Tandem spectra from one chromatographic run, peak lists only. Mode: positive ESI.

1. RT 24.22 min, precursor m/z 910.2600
strong (>30%): 355.1167 357.0413 429.0624 430.0890 431.0452 432.0582 433.0624
medium (5-30%): 341.0799 342.1164 343.0105 356.1212 358.0381 359.0664 892.9575

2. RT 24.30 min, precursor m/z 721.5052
strong (>30%): 95.0848 97.1009 109.1006 123.0415 123.1169 181.0827 195.0991 197.0786 237.1113 239.1274 283.2627 308.2951 309.2753 321.2081

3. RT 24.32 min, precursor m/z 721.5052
strong (>30%): 591.5165 661.5082 702.8537 703.6265
medium (5-30%): 283.3167 433.1351 465.2952 477.3848 633.5233 660.6382 663.4988 675.5591 685.5100 704.5396

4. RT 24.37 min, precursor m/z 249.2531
strong (>30%): 132.1342
medium (5-30%): 118.1111 231.1270
weak (<5%): 189.0870 203.1362

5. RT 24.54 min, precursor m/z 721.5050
strong (>30%): 661.4105 702.9028 703.7120
medium (5-30%): 283.1713 465.3987 493.4098 574.5546 591.3233 633.3849 647.5745 663.5635 677.3636 685.6779 704.7218

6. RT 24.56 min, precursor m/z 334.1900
strong (>30%): 316.1619 317.1463
medium (5-30%): 99.0034 101.0661 109.0977 113.1541 115.0690 149.1043 169.1993 171.1625 215.1666 274.2176 298.0475 299.1707

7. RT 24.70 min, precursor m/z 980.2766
strong (>30%): 149.0448 221.0842 225.0428 239.0946 281.0507 285.0090 299.0613 341.0176 355.0696 359.0280 415.0363
medium (5-30%): 344.9760 400.9847 429.0884

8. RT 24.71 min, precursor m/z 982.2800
strong (>30%): 149.0448 221.0841 225.0426 239.0945 281.0508 285.0103 299.0612 301.0591 341.0177 355.0693 357.0681 359.0280 361.0264 415.0361

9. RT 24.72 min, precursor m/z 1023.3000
strong (>30%): 1004.9912 1006.0393
medium (5-30%): 665.4956 721.8137 733.0366 761.0209 807.2129 809.5685 938.3687 961.8160 962.9286 963.8824 979.7750 987.2335

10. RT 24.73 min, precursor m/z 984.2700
strong (>30%): 149.0448 221.0843 225.0429 239.0956 281.0500 299.0612 301.0586 341.0176 355.0691 356.0700 357.0670 359.0292 360.0273 361.0257

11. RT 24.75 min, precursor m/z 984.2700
strong (>30%): 281.0165 282.1011 283.0658 343.0920 356.1351 357.1627 429.0786 430.1451 431.1093 432.1673 504.1218 505.1341 506.2000 507.1382

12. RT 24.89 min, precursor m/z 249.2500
strong (>30%): 132.1127
medium (5-30%): 118.0898 231.1138
weak (<5%): 189.1360

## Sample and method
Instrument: LTQ Velos ETD
Study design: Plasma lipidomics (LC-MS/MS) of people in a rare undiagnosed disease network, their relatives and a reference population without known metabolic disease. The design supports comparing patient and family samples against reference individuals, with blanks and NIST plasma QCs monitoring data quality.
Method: LC-MS/MS lipidomics positive mode
Run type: blank
Project: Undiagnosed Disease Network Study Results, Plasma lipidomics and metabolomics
